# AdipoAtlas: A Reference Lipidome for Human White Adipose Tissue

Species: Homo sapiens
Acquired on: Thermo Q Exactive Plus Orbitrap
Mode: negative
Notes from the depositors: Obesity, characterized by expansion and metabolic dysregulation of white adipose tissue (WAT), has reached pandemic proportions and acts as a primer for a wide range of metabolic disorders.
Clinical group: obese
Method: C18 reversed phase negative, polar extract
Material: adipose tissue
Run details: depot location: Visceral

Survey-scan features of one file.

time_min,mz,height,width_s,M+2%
15.49,733.550,1.0e6,14,10
15.50,316.947,1.1e6,13,-
15.54,112.985,3.4e6,7,-
15.54,132.868,2.4e6,10,-
15.61,112.985,3.2e6,3,-
15.63,112.985,3.4e6,5,-
15.64,212.075,1.7e6,34,-
15.75,132.868,2.6e6,6,-
15.76,112.985,3.3e6,2,-
15.79,112.985,3.9e6,3,-
15.82,132.868,3.3e6,5,-
15.82,134.865,2.3e6,20,-
15.87,316.947,1.3e6,17,-
15.88,132.868,3.1e6,20,-
15.90,112.985,4.0e6,3,-
16.04,112.985,5.5e6,11,-
16.05,554.478,2.9e6,9,7
16.05,248.960,1.8e6,23,-
16.05,316.947,1.3e6,4,-
16.08,242.943,1.5e6,210,-
16.08,134.866,1.1e6,13,-
16.09,740.546,4.2e6,14,11
16.09,174.956,4.1e6,7,1
16.09,158.978,1.9e6,8,16
16.09,226.966,1.1e6,6,15
16.10,112.985,6.1e6,3,2
16.10,212.075,1.7e6,6,-
16.12,570.465,9.8e5,10,-
16.13,112.985,5.4e6,2,-
16.14,212.075,1.6e6,3,-
16.18,773.533,3.7e6,9,11
16.18,906.615,1.1e6,9,16
16.20,747.565,1.5e7,12,10
16.20,580.494,1.5e7,10,7
16.23,212.075,1.8e6,5,-
16.25,112.985,3.8e6,6,-
16.28,764.523,2.3e6,7,13
16.28,132.868,1.9e6,6,-
16.28,815.552,1.4e6,16,-
16.31,782.637,1.3e6,15,12
16.32,134.865,1.0e6,14,-
16.33,112.985,2.5e6,4,-
16.34,132.868,2.1e6,7,-
16.35,212.075,1.7e6,16,-
16.39,132.868,1.6e6,8,-
16.41,174.956,1.6e6,3,-
16.42,112.985,1.9e6,16,-
16.55,826.560,7.5e6,11,-
16.55,776.544,4.5e6,13,11
16.55,132.868,1.4e6,6,-
16.55,885.549,1.0e6,9,17
16.58,174.956,1.4e6,5,-
16.60,852.575,1.5e6,13,16
16.60,132.868,1.1e6,3,-
16.62,212.075,1.7e6,4,-
16.63,112.985,1.3e6,2,-
16.69,600.520,1.2e7,10,8
16.71,212.075,1.7e6,5,-
16.74,112.985,1.1e6,7,-
16.77,802.560,1.7e7,16,13
16.77,828.575,3.0e6,19,13
16.81,212.075,1.6e6,5,-
16.83,174.956,1.2e6,6,-
16.83,132.868,1.0e6,5,-
16.87,212.075,1.6e6,2,-
16.88,870.547,1.1e6,20,-
16.89,112.985,1.6e6,4,-
16.90,212.075,1.7e6,11,-
16.96,132.868,1.4e6,15,-
16.97,174.956,1.7e6,11,-
16.98,112.985,1.8e6,10,-
17.10,212.075,1.5e6,3,-
17.13,797.604,7.0e6,14,-
17.14,132.868,1.2e6,4,-
17.16,212.075,1.7e6,4,-
17.16,174.956,1.5e6,4,-
17.20,810.565,2.1e6,15,-
17.20,112.985,1.7e6,7,-
17.20,212.075,1.7e6,3,-
17.25,174.956,1.6e6,5,-
17.26,112.985,1.9e6,6,-
17.28,212.075,1.5e6,2,-
17.31,112.985,1.9e6,6,-
17.33,212.075,1.6e6,3,-
17.35,212.075,1.6e6,2,-
17.39,212.075,1.6e6,2,-
17.40,722.512,5.0e6,11,11
17.40,748.528,2.3e6,11,13
17.44,174.956,1.7e6,7,-
17.47,112.985,1.9e6,4,-
17.48,582.510,9.1e6,11,8
17.48,786.565,3.1e6,15,13
17.48,812.580,1.2e6,16,14
17.52,174.956,1.8e6,4,-
17.57,112.985,2.1e6,9,-
17.58,132.868,1.6e6,20,-
17.60,174.956,1.9e6,13,-
17.63,698.512,1.9e6,11,-
17.65,112.985,2.0e6,7,-
17.66,612.520,1.1e7,10,9
17.66,566.514,1.4e6,10,-
17.66,602.492,1.2e6,8,27
17.68,212.075,1.7e6,12,-
17.76,212.075,1.7e6,6,-
17.78,174.956,1.3e6,5,-
17.78,778.560,4.5e6,16,11
17.78,775.596,2.2e6,12,11
17.85,805.579,6.8e6,18,-
17.87,174.956,1.2e6,4,-
17.88,804.575,1.5e7,18,-
17.88,806.582,2.0e6,18,-
17.91,212.075,1.8e6,10,-
17.97,174.956,1.3e6,4,-
18.01,854.591,2.6e6,15,-
18.01,174.956,1.4e6,4,-
18.02,112.985,1.4e6,2,-
18.04,112.985,1.6e6,5,-
18.04,132.868,1.1e6,17,-
18.07,132.868,1.1e6,4,-
18.08,112.985,1.7e6,6,-
18.08,174.956,1.6e6,6,-
18.12,766.538,1.3e6,10,11
18.14,212.075,1.6e6,5,-
18.20,174.956,1.7e6,6,-
18.22,112.985,1.8e6,2,-
18.24,830.591,7.8e6,15,14
18.24,898.578,9.9e5,18,14
18.26,174.956,1.8e6,4,-
18.31,132.868,1.4e6,3,-
18.34,132.868,1.7e6,4,-
18.36,112.985,2.8e6,4,-
18.39,132.868,2.3e6,14,-
18.44,112.985,2.9e6,3,-
18.47,174.956,2.4e6,20,-
18.48,112.985,3.0e6,3,-
18.50,112.985,2.9e6,3,-
18.53,112.985,2.8e6,3,-
18.54,212.075,1.7e6,19,-
18.56,788.580,1.2e6,16,-
18.60,212.075,1.7e6,3,-
18.65,174.956,2.3e6,3,-
18.65,700.528,1.6e6,11,9
18.67,112.985,2.6e6,2,-
18.70,750.543,3.6e6,11,11
18.70,112.985,2.7e6,3,-
18.74,134.865,1.6e6,39,-
18.75,132.868,2.4e6,13,-
18.76,112.985,2.8e6,4,-
18.80,112.985,2.9e6,2,-
18.80,132.868,2.3e6,4,-
18.86,112.985,3.1e6,5,-
18.86,212.075,1.7e6,21,-
18.90,132.868,2.2e6,10,-
18.90,610.541,1.3e6,12,8
18.93,112.985,3.2e6,9,-
18.97,726.544,1.3e6,11,12
18.98,174.956,2.6e6,33,-
18.98,134.865,9.8e5,17,-
19.02,855.659,1.3e6,18,-
19.02,636.557,1.3e6,9,9
19.05,132.868,1.7e6,3,-
19.05,112.985,3.1e6,6,-
19.07,212.075,1.7e6,12,-
19.11,132.868,1.7e6,10,-
19.12,112.985,2.6e6,2,-
19.15,112.985,2.8e6,7,-
19.16,803.628,2.2e6,12,14
19.25,832.607,3.6e6,17,13
19.25,829.643,1.2e6,18,-
19.29,212.075,1.7e6,6,-
19.30,174.956,2.6e6,6,-
19.32,112.985,3.0e6,3,-
19.40,112.985,3.4e6,4,-
19.45,132.868,2.1e6,2,-
19.51,134.865,1.7e6,40,-
19.56,132.868,2.5e6,7,-
19.56,316.947,1.1e6,13,-
19.59,158.978,1.0e6,7,-
19.63,112.985,4.6e6,3,-
19.65,158.978,1.1e6,6,-
19.67,174.956,3.8e6,38,-
19.69,112.985,4.8e6,6,-
19.69,248.960,1.7e6,28,-
19.72,132.868,2.7e6,17,-
19.72,622.577,1.8e6,11,9
19.73,316.947,1.3e6,22,3
19.76,212.075,1.8e6,31,-
19.85,132.868,2.6e6,4,-
19.88,212.075,1.6e6,4,-
19.91,112.985,4.2e6,4,-
19.93,132.868,2.5e6,5,-
19.94,680.575,1.0e6,10,27
19.95,112.985,4.2e6,2,-
19.97,690.603,5.7e6,11,12
19.97,174.956,3.6e6,3,-
20.01,132.868,2.0e6,8,-
20.02,212.075,1.7e6,3,-
20.03,112.985,3.9e6,7,-
20.10,638.572,1.7e6,10,-
20.11,857.674,5.5e6,16,15
